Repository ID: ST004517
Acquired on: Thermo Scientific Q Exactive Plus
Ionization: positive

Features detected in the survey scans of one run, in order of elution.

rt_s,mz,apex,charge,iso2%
602,423.7586,4.6e5,-,-
603,844.4524,2.3e6,1,13
603,414.2169,9.4e5,2,-
603,566.0111,1.7e6,3,-
603,560.3357,1.5e6,3,-
603,554.6609,1.2e6,3,-
603,642.3791,1.0e6,2,-
604,561.6703,1.2e6,3,-
604,473.2827,8.9e5,2,-
604,524.3056,7.3e5,-,-
604,814.4056,5.5e5,1,-
604,569.0074,5.2e5,-,-
604,195.1378,5.0e5,-,-
604,295.2266,4.1e5,-,-
605,590.7019,3.4e6,3,-
605,585.0264,3.3e6,3,-
605,451.7916,1.1e6,2,-
605,452.0424,9.9e5,-,-
605,439.0218,9.2e5,2,-
605,443.2786,7.2e5,2,-
605,439.2727,7.1e5,-,-
605,434.7653,7.1e5,2,-
605,885.5489,6.7e5,2,-
605,443.5293,5.8e5,-,-
605,435.0161,5.0e5,-,-
605,447.5351,4.9e5,2,-
605,555.9946,4.4e5,3,-
605,447.7859,4.2e5,-,-
605,550.3191,4.1e5,3,-
606,579.3509,2.3e6,3,-
606,679.4155,2.1e6,2,-
606,453.2797,1.2e6,3,-
606,447.6043,6.7e5,3,-
607,458.9552,3.3e6,3,-
607,384.2952,2.2e6,1,-
607,367.2688,1.4e6,1,-
607,670.9023,8.8e5,2,-
607,662.3889,4.9e5,2,-
607,580.6864,1.7e6,3,-
607,575.0109,1.7e6,3,-
607,409.2303,1.5e6,2,-
607,569.3355,1.3e6,3,-
607,400.7171,6.8e5,2,-
607,392.2037,4.5e5,2,-
608,605.3773,2.8e6,3,-
608,444.7432,2.5e6,2,-
608,594.0263,1.9e6,3,-
608,576.3455,1.2e6,3,-
608,436.2299,1.1e6,2,-
608,888.4787,1.1e6,1,14
608,373.2735,1.1e6,1,-
608,445.7717,1.1e6,2,-
608,450.2793,1.1e6,-,-
608,446.0226,1.1e6,-,-
608,454.5358,9.3e5,-,-
608,664.3922,9.2e5,2,-
608,448.9397,5.6e5,3,-
608,570.6699,5.1e5,3,-
608,583.6827,4.0e5,-,-
609,599.7017,2.8e6,3,-
609,462.7981,2.5e6,2,-
609,463.0489,2.2e6,-,-
609,454.2849,1.1e6,2,-
609,458.5416,1.1e6,2,-
609,458.7925,1.0e6,-,-
609,450.0283,1.0e6,2,-
609,520.2381,6.0e5,1,-
609,564.9947,4.5e5,3,-
609,463.5504,4.1e5,-,-
609,907.5621,4.0e5,2,-
610,398.2746,4.6e5,-,-
610,394.2070,4.1e5,2,-
610,566.3297,4.0e5,3,-
611,589.6861,1.5e6,3,-
611,595.3618,1.4e6,3,-
611,701.4286,1.3e6,2,-
611,467.9552,1.2e6,3,-
611,584.0113,1.0e6,3,-
611,495.2955,8.9e5,2,-
611,462.2795,8.6e5,3,-
611,692.9154,6.2e5,2,-
611,456.6041,5.4e5,3,-
611,858.4317,4.3e5,1,-
611,447.2728,4.0e5,-,-
611,256.1454,1.1e6,-,-
612,620.0526,2.2e6,3,-
612,614.3771,2.0e6,3,-
612,608.7016,1.5e6,3,-
612,461.0350,1.5e6,2,-
612,469.5482,1.4e6,2,-
612,461.2857,1.4e6,-,-
612,465.5423,1.3e6,-,-
612,469.7989,1.3e6,-,-
612,456.7783,1.3e6,2,-
612,465.2915,1.3e6,2,-
612,457.0291,1.1e6,-,-
612,591.0210,1.0e6,3,-
612,474.5571,8.3e5,-,-
612,579.6700,4.1e5,3,-
613,463.6152,9.9e5,3,-
613,686.4053,7.4e5,2,-
613,585.3453,4.4e5,3,-
614,615.7127,3.3e6,3,-
614,466.7564,2.6e6,2,-
614,431.2435,1.9e6,2,-
614,458.2432,1.4e6,2,-
614,610.0374,1.2e6,3,-
614,604.3618,9.7e5,3,-
614,119.0854,8.5e5,-,-
614,466.2934,8.4e5,2,-
614,598.6870,8.3e5,3,-
614,422.7302,7.7e5,2,-
614,932.5053,7.3e5,1,-
614,376.2328,5.0e5,-,-
614,414.2171,4.6e5,2,-
615,482.6305,1.3e6,3,-
615,723.4418,1.1e6,2,-
615,605.6964,9.3e5,3,-
615,476.9551,9.1e5,-,-
615,466.5440,7.4e5,-,-
615,471.2797,6.5e5,3,-
615,640.4035,3.5e6,3,-
615,472.0415,1.8e6,2,-
615,629.0527,1.8e6,3,-
615,634.7281,1.7e6,3,-
615,480.8055,1.7e6,-,-
615,480.5546,1.6e6,2,-
615,476.2982,1.6e6,2,-
615,467.7848,1.5e6,1,-
615,476.5489,1.5e6,-,-
615,468.0357,1.4e6,1,-
615,472.2928,1.4e6,1,-
615,623.3770,1.2e6,3,-
615,485.5634,9.7e5,-,-
615,243.1107,4.3e5,-,-
616,460.2463,8.7e5,2,-
616,416.2200,5.3e5,2,-
617,630.3881,2.4e6,3,-
617,477.3007,1.3e6,2,-
617,624.7127,9.7e5,3,-
617,517.3087,8.3e5,2,-
617,564.2646,5.4e5,-,-
617,466.3160,4.8e5,-,-
617,708.4184,4.2e5,2,-
618,477.5506,1.3e6,-,-
618,496.5700,1.3e6,-,-
618,478.2902,1.1e6,3,-
618,619.0370,9.0e5,3,-
618,613.3625,7.5e5,3,-
618,473.0434,5.3e5,2,-
618,464.5302,5.1e5,2,-
618,464.7807,4.8e5,-,-
618,660.3219,4.3e5,-,-
618,460.2733,4.2e5,2,-
618,331.1903,4.0e5,-,-
619,655.0790,2.8e6,3,-
619,491.5611,2.2e6,2,-
619,483.2988,2.1e6,1,-
619,491.8120,1.9e6,-,-
619,483.0480,1.8e6,2,-
619,487.3048,1.7e6,2,-
619,487.5554,1.6e6,-,-
619,479.0422,1.6e6,2,-
619,497.3057,1.6e6,3,-
619,478.7913,1.5e6,2,-
619,649.4033,1.4e6,3,-
619,643.7281,1.3e6,3,-
619,638.0524,1.0e6,3,-
619,485.9549,7.9e5,3,-
619,488.0570,4.5e5,-,-
619,492.3140,4.5e5,-,-
619,488.7694,2.8e6,2,-
619,480.2562,1.3e6,2,-
619,491.6304,1.1e6,3,-
619,620.3721,1.0e6,3,-
619,745.4549,6.5e5,2,-
619,614.6960,4.1e5,3,-
620,645.0634,1.9e6,3,-
620,453.2565,1.9e6,2,-
620,488.5570,1.8e6,-,-
620,464.2827,1.1e6,1,-
620,517.3295,8.5e5,-,-
620,444.7433,8.4e5,2,-
620,482.2935,7.2e5,-,-
620,639.3881,7.1e5,3,-
620,633.7125,6.6e5,3,-
620,500.3026,6.0e5,-,-
620,475.7875,5.9e5,1,-
620,475.5367,5.6e5,2,-
620,628.0379,5.3e5,3,-
620,436.2300,4.5e5,-,-
621,669.7541,1.9e6,3,-
621,498.3109,1.9e6,2,-
621,489.7978,1.8e6,2,-
621,502.8185,1.8e6,-,-
621,494.0544,1.7e6,2,-
621,488.8073,9.8e5,-,-
621,480.0440,6.0e5,-,-
621,479.7933,5.8e5,2,-
621,471.5306,5.1e5,-,-
